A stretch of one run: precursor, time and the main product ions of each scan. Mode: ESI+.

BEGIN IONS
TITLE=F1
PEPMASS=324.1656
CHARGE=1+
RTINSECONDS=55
85.0285 158
87.0442 276
88.0758 156
98.0601 258
112.0507 262
116.0708 151
130.0864 714
144.1021 182
146.0813 384
160.0970 434
274.1291 183
288.1440 166
292.1393 475
306.1550 999
END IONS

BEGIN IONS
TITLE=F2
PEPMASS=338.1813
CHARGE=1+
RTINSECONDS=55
83.0495 194
88.0758 346
98.0601 292
101.0599 181
112.0757 191
118.0864 247
129.0549 194
130.0865 182
142.0866 220
160.0971 999
174.1127 543
302.1251 203
306.1544 226
320.1702 290
END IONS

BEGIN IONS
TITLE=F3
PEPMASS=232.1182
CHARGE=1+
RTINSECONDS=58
83.0494 189
84.0445 182
95.0492 999
111.0441 208
125.0598 312
126.0550 199
137.0599 256
140.0708 209
154.0863 328
155.0704 647
172.0972 227
182.0812 197
214.1073 820
232.1161 726
END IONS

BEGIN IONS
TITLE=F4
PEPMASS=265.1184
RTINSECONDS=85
126.0551 54
128.0706 36
144.0656 51
145.0693 69
170.0813 93
188.0919 99
219.1138 65
221.1284 30
229.0983 33
230.0813 26
247.1081 365
247.1451 43
248.0906 29
265.1212 999
END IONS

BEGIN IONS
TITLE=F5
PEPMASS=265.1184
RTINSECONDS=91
111.0441 28
126.0552 55
128.0708 29
170.0813 96
188.0920 101
197.1003 28
219.1139 66
221.1285 45
229.0974 31
247.0738 26
247.1084 241
247.1449 47
248.0914 37
265.1201 999
END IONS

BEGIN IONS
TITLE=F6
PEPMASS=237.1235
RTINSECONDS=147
87.0442 46
103.0391 67
120.0809 738
143.1180 49
166.0864 818
191.1180 151
192.1017 55
193.0973 108
199.1806 51
205.0972 55
219.0784 145
219.1136 212
220.0966 74
237.1260 999
END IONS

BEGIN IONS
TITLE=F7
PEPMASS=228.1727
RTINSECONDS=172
83.0857 40
84.0890 39
100.1121 999
101.1154 915
117.1386 15
118.1421 15
139.0866 14
140.0904 15
210.0774 15
210.1142 24
210.1684 649
END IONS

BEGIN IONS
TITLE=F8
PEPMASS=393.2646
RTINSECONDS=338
81.0701 75
86.0966 82
87.0442 133
89.0598 999
99.0805 163
131.0703 33
133.0860 580
143.0857 35
143.1067 37
177.1123 119
195.1228 35
239.1489 38
283.1765 33
376.1990 45
END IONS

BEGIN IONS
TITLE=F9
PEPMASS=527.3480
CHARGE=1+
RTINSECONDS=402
81.0701 126
93.0701 110
95.0492 106
95.0857 103
99.0443 114
105.0700 121
107.0856 122
119.0855 111
123.0804 104
133.1017 106
135.0804 111
238.1808 161
509.2299 149
527.3495 999
END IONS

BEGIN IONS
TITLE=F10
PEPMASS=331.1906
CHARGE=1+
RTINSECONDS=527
81.0701 208
93.0700 183
105.0700 185
107.0856 361
119.0857 215
135.0804 189
149.0961 178
157.1013 174
271.1685 190
285.1829 256
299.1375 249
313.1402 213
313.1778 471
331.1886 999
END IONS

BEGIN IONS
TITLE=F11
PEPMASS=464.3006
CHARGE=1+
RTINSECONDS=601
95.0856 359
106.0499 382
107.0856 507
109.1013 640
121.1013 601
135.1169 543
145.1012 353
151.1118 489
159.1170 454
171.1169 424
185.1324 370
428.2802 899
428.3384 557
446.2905 999
END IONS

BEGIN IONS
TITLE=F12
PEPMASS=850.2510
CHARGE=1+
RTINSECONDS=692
91.0574 566
149.0447 144
167.0558 158
223.0635 222
225.0425 169
268.9783 115
281.0516 131
285.0097 646
299.0619 596
355.0701 999
359.0286 497
371.1017 206
373.0807 107
429.0886 217
END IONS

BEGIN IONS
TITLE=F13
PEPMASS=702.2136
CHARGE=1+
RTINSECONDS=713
91.0574 847
149.0449 189
167.0556 270
223.0639 504
225.0430 367
268.9778 162
281.0512 146
285.0098 819
299.0620 747
341.0182 106
355.0701 999
359.0286 703
371.1014 221
429.0890 231
END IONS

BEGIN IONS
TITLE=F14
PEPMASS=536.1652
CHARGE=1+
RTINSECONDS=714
91.0574 121
149.0449 206
167.0555 253
221.0847 54
223.0635 43
225.0431 62
239.0949 82
281.0510 220
283.0304 58
299.0618 999
344.9766 163
359.0290 83
415.0366 113
503.1089 38
END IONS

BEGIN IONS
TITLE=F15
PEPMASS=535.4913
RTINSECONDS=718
91.0577 115
94.0654 88
149.0450 225
167.0556 224
239.0955 77
262.2531 559
263.2565 714
281.0516 219
299.0620 999
344.9771 150
359.0287 72
415.0366 109
499.4727 67
517.4795 99
END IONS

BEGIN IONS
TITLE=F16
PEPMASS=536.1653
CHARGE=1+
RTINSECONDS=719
91.0574 97
149.0450 178
167.0555 189
223.0643 53
225.0434 41
239.0950 79
262.2536 48
263.2568 79
281.0514 204
283.0310 44
299.0620 999
344.9772 138
359.0284 70
415.0377 96
END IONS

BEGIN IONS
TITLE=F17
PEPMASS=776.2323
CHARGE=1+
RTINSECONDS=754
91.0575 710
149.0451 218
167.0554 252
223.0640 321
225.0431 334
268.9781 210
281.0518 185
285.0100 796
299.0619 863
355.0704 999
359.0286 524
371.1010 224
373.0808 76
429.0886 229
END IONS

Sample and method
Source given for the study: Ocean Environmental Samples
Instrument: Q Exactive
Method: Q Exactive
Dataset: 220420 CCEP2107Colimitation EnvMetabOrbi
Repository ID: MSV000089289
